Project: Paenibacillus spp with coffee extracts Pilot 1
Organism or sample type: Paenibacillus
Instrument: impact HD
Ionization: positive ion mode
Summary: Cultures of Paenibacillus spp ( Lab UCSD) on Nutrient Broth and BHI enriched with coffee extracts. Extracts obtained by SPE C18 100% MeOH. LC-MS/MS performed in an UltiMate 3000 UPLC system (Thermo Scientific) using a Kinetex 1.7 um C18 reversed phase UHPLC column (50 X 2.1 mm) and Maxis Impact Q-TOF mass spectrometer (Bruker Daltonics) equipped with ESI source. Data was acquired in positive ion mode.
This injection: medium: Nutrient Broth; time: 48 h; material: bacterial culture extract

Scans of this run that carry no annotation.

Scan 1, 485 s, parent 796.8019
{"mz": [782.0434, 782.2924, 782.5437, 782.7942, 783.0447, 783.2944, 793.0474, 793.2995, 793.5493, 793.8007, 794.0467, 794.2975, 794.5805, 796.8016],
 "intensity": [417, 713, 598, 447, 251, 97, 186, 385, 503, 322, 209, 103, 1000, 913]}

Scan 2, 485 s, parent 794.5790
{"mz": [130.1345, 524.3184, 525.3487, 552.3477, 583.3950, 782.0401, 782.2905, 782.5406, 782.7921, 783.0386, 783.3017, 791.3317, 793.0460, 794.5804],
 "intensity": [73, 127, 66, 118, 57, 554, 854, 678, 496, 181, 61, 69, 493, 1000]}

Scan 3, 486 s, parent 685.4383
{"mz": [685.4382],
 "intensity": [1000]}

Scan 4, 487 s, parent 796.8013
{"mz": [782.0409, 782.2913, 782.5407, 782.7935, 783.0404, 783.2932, 793.0443, 793.2949, 793.5463, 793.7999, 794.0522, 794.2978, 794.5785, 796.8006],
 "intensity": [442, 845, 1000, 512, 268, 101, 329, 471, 640, 471, 276, 154, 588, 983]}

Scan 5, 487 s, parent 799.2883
{"mz": [782.0385, 782.2903, 782.5414, 782.7920, 783.0421, 783.2927, 783.5450, 795.5770, 796.2942, 796.5499, 796.8008, 797.0513, 797.3026, 797.5505],
 "intensity": [368, 598, 576, 378, 291, 95, 41, 86, 76, 596, 943, 1000, 696, 329]}

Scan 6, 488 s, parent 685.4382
{"mz": [685.4377],
 "intensity": [1000]}

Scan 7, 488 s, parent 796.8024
{"mz": [782.0405, 782.2880, 782.5413, 782.7910, 783.0421, 783.2913, 793.0478, 793.2960, 793.5474, 793.7982, 794.0495, 794.3016, 794.5756, 796.8007],
 "intensity": [461, 920, 824, 488, 228, 110, 162, 478, 616, 331, 230, 110, 294, 1000]}

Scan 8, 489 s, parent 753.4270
{"mz": [88.0816, 685.4380, 686.4420, 687.4433],
 "intensity": [103, 1000, 529, 112]}

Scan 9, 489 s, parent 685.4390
{"mz": [685.4385],
 "intensity": [1000]}

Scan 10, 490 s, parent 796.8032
{"mz": [782.0450, 782.2914, 782.5410, 782.7913, 783.0446, 783.3019, 793.0462, 793.2978, 793.5486, 793.7994, 794.0477, 794.3041, 794.5710, 796.8015],
 "intensity": [381, 833, 883, 552, 300, 101, 232, 506, 622, 407, 249, 70, 178, 1000]}

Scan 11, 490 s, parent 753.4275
{"mz": [88.0817, 685.4388, 686.4417, 687.4437],
 "intensity": [127, 1000, 480, 133]}

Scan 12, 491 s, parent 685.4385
{"mz": [685.4384],
 "intensity": [1000]}

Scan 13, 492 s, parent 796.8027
{"mz": [782.0403, 782.2907, 782.5446, 782.7937, 783.0443, 793.0476, 793.1425, 793.2980, 793.5474, 793.7988, 794.0510, 794.3027, 794.5756, 796.8027],
 "intensity": [628, 804, 784, 680, 251, 285, 90, 515, 594, 429, 181, 111, 159, 1000]}

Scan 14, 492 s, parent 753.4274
{"mz": [88.0818, 685.4380, 686.4423, 687.4427],
 "intensity": [69, 1000, 497, 109]}

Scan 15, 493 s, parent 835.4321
{"mz": [685.4379, 686.4416, 687.4426, 796.8039, 797.0507],
 "intensity": [1000, 455, 110, 55, 45]}

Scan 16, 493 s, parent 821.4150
{"mz": [158.1311, 685.4383, 686.4401, 687.4433, 782.0411, 782.2894, 782.5394, 782.7902, 783.0428, 818.5656, 818.8139, 819.0668, 819.3145],
 "intensity": [126, 1000, 478, 116, 61, 122, 120, 74, 49, 50, 85, 93, 42]}

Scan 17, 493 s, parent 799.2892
{"mz": [782.0391, 782.2921, 782.5406, 782.7916, 783.0400, 783.2967, 783.5422, 796.2954, 796.5491, 796.8007, 797.0511, 797.3017, 797.5541],
 "intensity": [350, 451, 504, 317, 214, 119, 59, 55, 578, 1000, 766, 626, 353]}

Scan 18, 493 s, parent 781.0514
{"mz": [116.1171, 409.2601, 435.2822, 438.2865, 467.3017, 473.9746, 496.3281, 525.3451, 554.3679, 583.3914, 767.5276, 767.7759, 768.0263, 768.2817],
 "intensity": [1000, 157, 153, 165, 162, 204, 165, 159, 212, 162, 244, 270, 203, 174]}

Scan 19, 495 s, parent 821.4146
{"mz": [158.1318, 685.4384, 686.4424, 687.4433, 782.0380, 782.2889, 782.5453, 782.7930, 818.8162, 819.0627, 819.3116],
 "intensity": [95, 1000, 466, 106, 43, 73, 72, 45, 55, 47, 44]}

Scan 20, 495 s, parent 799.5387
{"mz": [782.0396, 782.2901, 782.5417, 782.7933, 783.0424, 783.2892, 796.2964, 796.5513, 796.7991, 797.0517, 797.3054, 797.5527, 797.8017],
 "intensity": [414, 656, 597, 368, 171, 110, 45, 593, 1000, 883, 635, 397, 107]}

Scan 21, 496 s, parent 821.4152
{"mz": [158.1320, 685.4363, 686.4420, 687.4442, 782.2916, 782.5414, 782.7922, 818.8140, 819.0625, 819.3163],
 "intensity": [74, 1000, 509, 127, 55, 67, 46, 51, 51, 45]}

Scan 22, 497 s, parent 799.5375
{"mz": [782.0393, 782.2912, 782.5438, 782.7892, 783.0436, 783.2921, 796.2997, 796.5472, 796.8005, 797.0536, 797.3021, 797.5515, 797.8019],
 "intensity": [357, 459, 423, 315, 205, 133, 56, 566, 1000, 882, 589, 352, 143]}

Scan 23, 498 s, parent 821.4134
{"mz": [158.1317, 685.4369, 686.4402, 687.4440, 782.0366, 782.2899, 782.5404, 782.7899, 818.5615, 818.8135, 819.0616, 819.3192],
 "intensity": [87, 1000, 509, 104, 43, 115, 79, 47, 42, 66, 72, 46]}

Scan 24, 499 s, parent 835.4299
{"mz": [685.4368, 686.4402, 687.4434],
 "intensity": [1000, 458, 113]}

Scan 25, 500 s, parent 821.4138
{"mz": [158.1315, 685.4362, 686.4386, 687.4431, 782.0383, 782.2896, 782.5437, 782.7938, 818.8126, 819.0597, 819.3174],
 "intensity": [99, 1000, 521, 105, 80, 109, 93, 79, 95, 77, 49]}

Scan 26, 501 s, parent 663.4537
{"mz": [172.9545, 240.9501, 383.1313, 439.1996, 440.2076, 495.2617, 496.2666, 497.2677, 551.3255, 552.3273, 553.3362, 607.3922, 608.3916, 661.4839],
 "intensity": [62, 59, 150, 245, 126, 1000, 483, 107, 569, 301, 85, 172, 98, 53]}

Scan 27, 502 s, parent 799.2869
{"mz": [782.0383, 782.2890, 782.5383, 782.7903, 783.0420, 783.2916, 796.2915, 796.5479, 796.7975, 797.0501, 797.3019, 797.5502],
 "intensity": [292, 608, 591, 472, 209, 94, 51, 684, 1000, 954, 693, 464]}

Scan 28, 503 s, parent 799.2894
{"mz": [782.0392, 782.2933, 782.5430, 782.7930, 783.0447, 783.2974, 783.5388, 796.0492, 796.3059, 796.5507, 796.8035, 797.0528, 797.3058, 797.5538],
 "intensity": [385, 565, 489, 444, 243, 93, 40, 47, 55, 673, 1000, 886, 646, 321]}

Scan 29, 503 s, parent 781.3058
{"mz": [116.1166, 122.0719, 380.2376, 438.2816, 454.9628, 493.3225, 496.3248, 525.3531, 554.3716, 699.9833, 728.5048, 767.7798, 768.0266, 779.5224],
 "intensity": [1000, 266, 387, 300, 256, 263, 379, 281, 421, 294, 276, 321, 304, 282]}

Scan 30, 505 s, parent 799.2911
{"mz": [782.0439, 782.2924, 782.5445, 782.7941, 783.0452, 783.2997, 783.5512, 796.0536, 796.2966, 796.5523, 796.8038, 797.0555, 797.3058, 797.5579],
 "intensity": [308, 576, 571, 334, 240, 97, 46, 42, 53, 625, 1000, 940, 610, 374]}

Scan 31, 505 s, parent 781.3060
{"mz": [116.1167, 380.2384, 409.2614, 435.2865, 438.2825, 454.9643, 474.3124, 641.4382, 670.4612, 670.9552, 760.7831, 767.5322, 767.7997, 768.0367],
 "intensity": [1000, 535, 411, 535, 547, 439, 553, 492, 484, 418, 502, 582, 456, 438]}

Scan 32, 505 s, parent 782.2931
{"mz": [116.1164, 409.2628, 438.2877, 554.3724, 583.3910, 612.4178, 699.4832, 739.0150, 757.5262, 767.7764, 768.0306, 768.2847, 779.9288, 782.2918],
 "intensity": [38, 21, 21, 23, 28, 20, 22, 21, 21, 22, 40, 31, 23, 1000]}

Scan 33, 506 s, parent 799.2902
{"mz": [782.0399, 782.2917, 782.5440, 782.7933, 783.0431, 783.2974, 783.5430, 796.3016, 796.5521, 796.8031, 797.0535, 797.3062, 797.5549],
 "intensity": [374, 584, 548, 373, 224, 113, 51, 48, 602, 1000, 917, 658, 353]}

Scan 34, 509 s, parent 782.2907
{"mz": [380.2389, 438.2843, 467.3031, 496.3247, 525.3479, 583.3978, 612.4110, 641.4329, 670.9625, 767.7740, 768.0286, 768.2837, 779.9240, 782.2906],
 "intensity": [28, 23, 40, 20, 29, 22, 28, 20, 24, 28, 26, 25, 21, 1000]}

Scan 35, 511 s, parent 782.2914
{"mz": [116.1164, 380.2417, 409.2569, 467.3054, 493.3280, 496.3258, 525.3492, 583.3919, 612.4156, 612.9165, 641.4381, 670.4582, 757.5160, 782.2901],
 "intensity": [20, 21, 19, 25, 26, 26, 24, 25, 25, 19, 21, 26, 20, 1000]}

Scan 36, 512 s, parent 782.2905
{"mz": [116.1159, 371.2335, 380.2365, 438.2828, 496.3234, 512.6747, 554.3690, 583.3956, 641.4410, 699.4802, 767.5262, 767.7838, 779.7267, 782.2903],
 "intensity": [21, 22, 19, 36, 27, 25, 24, 22, 22, 22, 28, 23, 26, 1000]}

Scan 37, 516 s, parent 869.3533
{"mz": [782.0383, 782.2916, 782.5458, 830.0751, 854.8448, 855.0927, 855.3398, 855.6023, 866.0931, 866.3470, 866.5963, 866.8414, 867.0930, 869.3532],
 "intensity": [129, 183, 158, 144, 287, 264, 196, 133, 140, 367, 391, 242, 152, 1000]}

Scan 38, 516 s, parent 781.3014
{"mz": [380.2397, 409.2579, 438.2798, 454.9594, 496.3260, 512.6708, 525.3474, 554.3747, 612.4204, 612.9116, 641.9371, 670.4543, 738.7582, 767.7877],
 "intensity": [755, 813, 1000, 625, 844, 763, 712, 675, 679, 687, 739, 632, 691, 704]}

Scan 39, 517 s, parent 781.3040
{"mz": [116.1166, 380.2366, 409.2610, 438.2830, 454.9640, 467.3027, 473.9771, 493.6573, 525.8484, 612.4102, 641.4303, 670.4557, 757.5228, 779.7293],
 "intensity": [616, 756, 930, 708, 776, 1000, 630, 686, 692, 811, 778, 727, 647, 676]}

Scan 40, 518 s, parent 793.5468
{"mz": [380.2375, 409.2655, 438.2848, 493.6577, 496.3297, 670.4573, 670.9594, 729.0054, 782.0419, 782.2922, 782.5385, 782.7948, 783.0381, 793.5445],
 "intensity": [217, 140, 171, 158, 155, 138, 146, 164, 775, 826, 626, 372, 160, 1000]}

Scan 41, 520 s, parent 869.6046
{"mz": [782.2872, 782.5416, 782.7885, 829.8276, 854.6005, 854.8448, 855.0932, 855.3458, 866.0954, 866.3457, 866.5956, 866.8458, 867.0993, 869.6068],
 "intensity": [132, 121, 150, 198, 118, 197, 173, 255, 153, 299, 278, 302, 121, 1000]}

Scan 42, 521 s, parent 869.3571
{"mz": [782.2902, 782.5409, 829.5662, 854.5912, 854.8424, 855.0974, 855.3412, 855.5923, 866.0956, 866.3446, 866.5974, 866.8447, 867.1032, 869.3542],
 "intensity": [192, 218, 134, 164, 282, 280, 217, 129, 210, 234, 277, 190, 178, 1000]}

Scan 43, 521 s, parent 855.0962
{"mz": [782.2905, 782.5407, 782.7859, 796.5452, 796.8057, 797.0558, 797.3082, 797.5555, 811.5660, 811.8187, 818.8160, 819.3182, 852.0876, 855.0958],
 "intensity": [306, 135, 143, 169, 195, 180, 119, 122, 161, 158, 132, 120, 162, 1000]}

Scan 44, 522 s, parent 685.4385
{"mz": [685.4379],
 "intensity": [1000]}

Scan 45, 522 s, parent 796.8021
{"mz": [782.0394, 782.2917, 782.5419, 782.7944, 783.0431, 783.2975, 793.0447, 793.2981, 793.5481, 793.7974, 793.9431, 794.0485, 794.3080, 796.8015],
 "intensity": [369, 697, 689, 561, 244, 68, 137, 333, 384, 191, 67, 103, 64, 1000]}

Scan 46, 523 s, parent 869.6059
{"mz": [782.2912, 782.5389, 782.7945, 829.8238, 854.5989, 854.8495, 855.0961, 855.3441, 866.1013, 866.3491, 866.6022, 866.8492, 867.1056, 869.6070],
 "intensity": [116, 178, 156, 111, 138, 197, 291, 210, 257, 327, 417, 287, 131, 1000]}

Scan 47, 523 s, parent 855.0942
{"mz": [670.4643, 782.2937, 782.5366, 782.7964, 797.0501, 797.3038, 808.0611, 808.3156, 811.3079, 811.5689, 811.8091, 819.0596, 852.0895, 855.0940],
 "intensity": [129, 252, 153, 137, 190, 219, 179, 115, 225, 115, 156, 161, 231, 1000]}

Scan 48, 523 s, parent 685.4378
{"mz": [685.4371],
 "intensity": [1000]}

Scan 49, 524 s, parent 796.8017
{"mz": [782.0383, 782.2901, 782.5400, 782.7917, 783.0420, 783.2917, 793.0480, 793.1468, 793.2973, 793.5502, 793.7991, 794.0511, 794.3005, 796.7995],
 "intensity": [441, 776, 747, 413, 298, 132, 133, 51, 268, 376, 255, 105, 69, 1000]}

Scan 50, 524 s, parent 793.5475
{"mz": [435.2783, 438.2881, 467.3063, 496.3273, 525.3448, 612.4221, 670.4535, 699.4821, 737.5037, 782.0377, 782.2897, 782.5380, 782.7935, 793.5450],
 "intensity": [134, 133, 114, 112, 128, 129, 120, 109, 137, 787, 886, 755, 461, 1000]}

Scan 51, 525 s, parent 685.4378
{"mz": [685.4376],
 "intensity": [1000]}

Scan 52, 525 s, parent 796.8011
{"mz": [782.0399, 782.2906, 782.5407, 782.7905, 783.0416, 783.2954, 793.0474, 793.1455, 793.2968, 793.5498, 793.7997, 794.0476, 794.3063, 796.8020],
 "intensity": [491, 867, 789, 522, 239, 76, 151, 67, 304, 457, 282, 168, 65, 1000]}

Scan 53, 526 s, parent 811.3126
{"mz": [782.0427, 793.5483, 796.5527, 796.8004, 797.0527, 797.3016, 797.5523, 807.5600, 807.8074, 808.0602, 808.3080, 808.5551, 808.8104, 811.3082],
 "intensity": [217, 416, 432, 742, 956, 621, 297, 465, 786, 1000, 634, 348, 235, 705]}

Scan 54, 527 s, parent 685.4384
{"mz": [519.2511, 685.4380],
 "intensity": [6, 1000]}

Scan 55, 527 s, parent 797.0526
{"mz": [473.9786, 670.4589, 782.0391, 782.2905, 782.5427, 782.7912, 783.0439, 783.2946, 793.2994, 793.5504, 793.7990, 794.0522, 794.2988, 797.0528],
 "intensity": [46, 47, 416, 659, 633, 502, 254, 108, 272, 312, 249, 106, 46, 1000]}

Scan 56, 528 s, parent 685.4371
{"mz": [685.4368],
 "intensity": [1000]}

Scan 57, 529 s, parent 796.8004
{"mz": [782.0383, 782.2894, 782.5392, 782.7897, 783.0390, 783.2891, 793.0446, 793.1470, 793.2985, 793.5463, 793.8004, 793.9465, 794.0516, 796.7996],
 "intensity": [455, 796, 749, 529, 256, 78, 119, 62, 349, 379, 214, 48, 130, 1000]}

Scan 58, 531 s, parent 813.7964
{"mz": [782.2899, 782.5422, 782.7926, 793.5406, 796.5495, 796.7987, 797.0522, 797.3015, 797.5532, 811.0589, 811.3116, 811.5598, 811.8110, 812.0638],
 "intensity": [607, 529, 358, 268, 447, 631, 646, 489, 314, 495, 1000, 780, 595, 326]}

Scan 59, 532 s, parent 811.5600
{"mz": [782.2950, 782.5396, 793.3005, 793.5457, 796.5487, 796.8016, 797.0508, 797.2999, 797.5556, 807.8088, 808.0562, 808.3064, 808.5588, 811.5588],
 "intensity": [517, 397, 396, 363, 747, 970, 1000, 778, 373, 669, 864, 917, 560, 952]}

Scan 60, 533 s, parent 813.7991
{"mz": [782.0387, 782.2925, 782.5402, 782.7949, 796.5488, 796.8021, 797.0502, 797.3041, 797.5515, 811.0602, 811.3117, 811.5598, 811.8109, 812.0615],
 "intensity": [301, 537, 471, 312, 394, 879, 861, 405, 424, 611, 942, 1000, 661, 391]}

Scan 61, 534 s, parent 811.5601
{"mz": [782.0377, 782.2886, 782.5433, 793.5511, 796.5494, 796.7992, 797.0505, 797.3044, 797.5498, 807.8071, 808.0558, 808.3084, 808.5595, 811.5626],
 "intensity": [376, 643, 520, 384, 671, 1000, 993, 785, 487, 823, 877, 681, 557, 842]}

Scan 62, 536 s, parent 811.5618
{"mz": [782.2902, 782.5419, 793.2991, 793.5512, 796.5496, 796.8005, 797.0528, 797.3032, 797.5512, 807.8073, 808.0606, 808.3060, 808.5568, 811.5610],
 "intensity": [579, 562, 370, 312, 614, 1000, 913, 638, 267, 646, 854, 759, 505, 667]}

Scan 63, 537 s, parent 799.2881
{"mz": [782.0390, 782.2909, 782.5414, 782.7919, 783.0410, 783.2925, 796.2971, 796.5521, 796.8000, 797.0515, 797.3008, 797.5507],
 "intensity": [345, 547, 545, 397, 178, 102, 51, 553, 1000, 937, 586, 380]}

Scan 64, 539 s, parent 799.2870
{"mz": [782.0392, 782.2892, 782.5386, 782.7922, 783.0413, 783.2894, 783.5375, 796.3026, 796.5491, 796.7985, 797.0497, 797.3008, 797.5511],
 "intensity": [400, 589, 591, 380, 250, 69, 62, 52, 552, 1000, 881, 729, 333]}

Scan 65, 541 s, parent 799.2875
{"mz": [782.0365, 782.2883, 782.5422, 782.7906, 783.0419, 783.2960, 796.2952, 796.5487, 796.8000, 797.0515, 797.3031, 797.5511],
 "intensity": [361, 614, 475, 408, 224, 115, 41, 559, 1000, 943, 689, 398]}

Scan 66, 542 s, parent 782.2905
{"mz": [454.9578, 467.3009, 493.3241, 496.3291, 513.0007, 554.3755, 583.8917, 612.4141, 641.4406, 724.2437, 738.5092, 739.0037, 739.2543, 782.2892],
 "intensity": [19, 24, 18, 21, 24, 20, 18, 16, 26, 17, 25, 30, 18, 1000]}

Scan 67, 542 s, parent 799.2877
{"mz": [782.0383, 782.2906, 782.5411, 782.7945, 783.0432, 783.2920, 796.2894, 796.5482, 796.7990, 797.0508, 797.3019, 797.5508],
 "intensity": [377, 672, 624, 384, 224, 85, 42, 649, 965, 1000, 681, 447]}

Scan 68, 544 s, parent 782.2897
{"mz": [416.2691, 474.3122, 525.3477, 583.8912, 612.9095, 670.4559, 724.2434, 738.5077, 739.0057, 744.8369, 779.5288, 779.7371, 780.1282, 782.2898],
 "intensity": [27, 21, 22, 18, 19, 29, 21, 30, 30, 21, 22, 18, 20, 1000]}

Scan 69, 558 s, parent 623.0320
{"mz": [289.9318, 331.9457, 351.9528, 393.9630, 413.9708, 415.9657, 455.9827, 457.9783, 475.9900, 477.9843, 540.0038, 541.0083, 558.0150, 623.0320],
 "intensity": [73, 134, 113, 216, 193, 136, 202, 74, 246, 412, 1000, 93, 356, 726]}

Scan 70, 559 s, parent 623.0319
{"mz": [289.9315, 331.9436, 351.9506, 393.9638, 413.9701, 415.9652, 455.9834, 457.9770, 475.9894, 477.9844, 540.0042, 541.0060, 558.0150, 623.0314],
 "intensity": [78, 133, 110, 258, 179, 161, 210, 75, 222, 412, 1000, 83, 279, 752]}

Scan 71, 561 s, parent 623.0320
{"mz": [125.9655, 289.9315, 331.9429, 351.9509, 393.9640, 413.9710, 415.9666, 455.9828, 475.9881, 477.9847, 540.0035, 541.0038, 558.0152, 623.0316],
 "intensity": [47, 89, 132, 87, 203, 160, 135, 173, 220, 369, 1000, 86, 341, 784]}

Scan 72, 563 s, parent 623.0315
{"mz": [289.9307, 331.9432, 351.9508, 393.9636, 413.9703, 415.9659, 455.9821, 457.9788, 475.9890, 477.9846, 540.0034, 541.0057, 558.0157, 623.0311],
 "intensity": [62, 113, 74, 234, 147, 121, 181, 70, 199, 383, 1000, 87, 343, 821]}

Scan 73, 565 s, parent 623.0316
{"mz": [289.9300, 331.9431, 351.9510, 393.9636, 413.9693, 415.9654, 455.9826, 457.9798, 475.9890, 477.9844, 540.0034, 541.0055, 558.0139, 623.0309],
 "intensity": [71, 118, 100, 210, 133, 131, 198, 70, 221, 357, 1000, 87, 326, 834]}

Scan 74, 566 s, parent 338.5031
{"mz": [70.0316, 84.0491, 98.9458, 110.0434, 116.9586, 120.0539, 129.0771, 130.0613, 147.0896, 244.1494, 256.9513, 274.9608, 292.9739, 313.1765],
 "intensity": [239, 218, 179, 1000, 144, 165, 319, 244, 216, 478, 167, 312, 548, 131]}

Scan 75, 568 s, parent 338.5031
{"mz": [70.0313, 84.0492, 98.9457, 110.0435, 116.9586, 120.0534, 129.0762, 130.0611, 147.0893, 217.1171, 244.1497, 256.9501, 274.9619, 292.9730],
 "intensity": [270, 181, 172, 1000, 141, 182, 263, 160, 186, 172, 569, 229, 278, 595]}

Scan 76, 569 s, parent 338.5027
{"mz": [70.0314, 84.0493, 98.9465, 110.0434, 116.9587, 120.0539, 129.0764, 130.0612, 147.0890, 217.1161, 244.1497, 256.9501, 274.9613, 292.9736],
 "intensity": [190, 237, 197, 1000, 124, 124, 364, 203, 227, 123, 603, 123, 207, 510]}

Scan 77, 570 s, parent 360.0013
{"mz": [70.0313, 84.0497, 86.0647, 98.9460, 110.0434, 112.0587, 116.9587, 120.0539, 129.0775, 252.9575, 256.9503, 274.9615, 292.9731, 310.9838],
 "intensity": [77, 103, 74, 212, 202, 66, 111, 98, 150, 139, 253, 327, 1000, 76]}

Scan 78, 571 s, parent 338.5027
{"mz": [70.0315, 84.0488, 98.9462, 110.0438, 120.0533, 129.0764, 130.0622, 147.0897, 217.1157, 244.1497, 256.9486, 266.1472, 274.9630, 292.9728],
 "intensity": [237, 226, 196, 1000, 204, 378, 206, 245, 184, 531, 156, 143, 228, 569]}

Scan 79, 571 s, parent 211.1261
{"mz": [70.0323, 83.0280, 86.0652, 90.8725, 93.0143, 98.0303, 110.0435, 127.0617, 132.9323, 138.1033, 154.0510, 156.0553, 183.1308, 211.1257],
 "intensity": [240, 98, 104, 142, 253, 185, 1000, 94, 110, 343, 286, 100, 97, 255]}

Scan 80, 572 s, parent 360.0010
{"mz": [70.0313, 98.9460, 110.0428, 116.9597, 120.0565, 129.0768, 136.0516, 156.0544, 231.1079, 252.9535, 256.9497, 274.9614, 292.9740, 310.9824],
 "intensity": [109, 155, 217, 69, 93, 164, 93, 72, 75, 113, 215, 414, 1000, 77]}

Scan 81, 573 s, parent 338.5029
{"mz": [70.0314, 84.0495, 98.9461, 110.0432, 120.0553, 129.0773, 130.0605, 147.0890, 217.1166, 244.1494, 256.9492, 266.1472, 274.9618, 292.9735],
 "intensity": [134, 192, 185, 1000, 151, 346, 148, 219, 144, 405, 126, 134, 137, 351]}

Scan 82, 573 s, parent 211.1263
{"mz": [70.0311, 83.0286, 93.0148, 95.0311, 98.0310, 110.0435, 114.0627, 138.1035, 150.9448, 154.0502, 156.0539, 162.0824, 183.1284, 211.1266],
 "intensity": [344, 172, 137, 96, 329, 1000, 86, 213, 99, 336, 168, 125, 155, 172]}

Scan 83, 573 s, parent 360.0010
{"mz": [70.0314, 84.0493, 98.9464, 110.0432, 120.0544, 129.0761, 136.0507, 159.0690, 211.1027, 231.1064, 252.9578, 256.9517, 274.9616, 292.9740],
 "intensity": [170, 256, 242, 473, 188, 387, 119, 122, 124, 175, 124, 387, 505, 1000]}

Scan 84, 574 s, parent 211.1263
{"mz": [70.0322, 83.0298, 86.0654, 93.0140, 95.0304, 98.0306, 110.0433, 114.0641, 138.1039, 154.0507, 156.0535, 162.0814, 183.1282, 211.1258],
 "intensity": [344, 96, 73, 208, 75, 278, 1000, 100, 166, 260, 95, 109, 102, 210]}

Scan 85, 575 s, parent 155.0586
{"mz": [70.0313, 70.9246, 72.9039, 82.0322, 85.0073, 90.9171, 98.9458, 113.9305, 116.9581, 127.0601, 132.9337, 142.9281, 150.9445, 155.0588],
 "intensity": [219, 103, 1000, 286, 63, 313, 89, 62, 80, 143, 365, 109, 330, 439]}

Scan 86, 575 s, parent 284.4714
{"mz": [70.0315, 84.0486, 110.0436, 115.0592, 156.0540, 162.0818, 166.0402, 185.0832, 207.1053, 211.1016, 217.0917, 228.1299, 235.1029, 253.1146],
 "intensity": [175, 79, 1000, 75, 438, 77, 100, 136, 141, 489, 100, 120, 326, 108]}

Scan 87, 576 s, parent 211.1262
{"mz": [70.0310, 82.0202, 83.0285, 93.0146, 95.0317, 98.0312, 110.0433, 114.0641, 138.1032, 150.9438, 154.0508, 156.0546, 162.0800, 211.1269],
 "intensity": [294, 89, 189, 171, 76, 168, 1000, 65, 227, 63, 205, 147, 74, 159]}

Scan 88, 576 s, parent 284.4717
{"mz": [70.0317, 110.0435, 112.0597, 129.0768, 152.0487, 156.0546, 162.0797, 169.0792, 185.0824, 207.1047, 211.1013, 228.1286, 235.1025, 253.1151],
 "intensity": [168, 1000, 71, 70, 86, 455, 89, 80, 87, 128, 471, 156, 322, 106]}

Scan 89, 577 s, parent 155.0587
{"mz": [70.0316, 70.9070, 70.9245, 72.9042, 82.0322, 90.9166, 98.0303, 108.9305, 109.0471, 127.0609, 130.9374, 132.9327, 150.9452, 155.0596],
 "intensity": [373, 78, 167, 1000, 76, 202, 75, 127, 68, 217, 94, 292, 420, 358]}

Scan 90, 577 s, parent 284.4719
{"mz": [70.0315, 110.0434, 111.0469, 112.0594, 156.0542, 166.0385, 169.0775, 185.0827, 207.1055, 211.1014, 217.0923, 228.1292, 235.1028, 253.1149],
 "intensity": [161, 1000, 76, 74, 516, 91, 105, 112, 114, 549, 88, 170, 344, 78]}

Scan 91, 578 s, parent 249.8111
{"mz": [70.0312, 84.0491, 98.9469, 110.0432, 112.0588, 115.0601, 124.0612, 129.0777, 130.9759, 148.9900, 156.0560, 176.0968, 188.9043, 231.1080],
 "intensity": [610, 210, 111, 1000, 203, 125, 161, 184, 123, 120, 101, 223, 105, 664]}
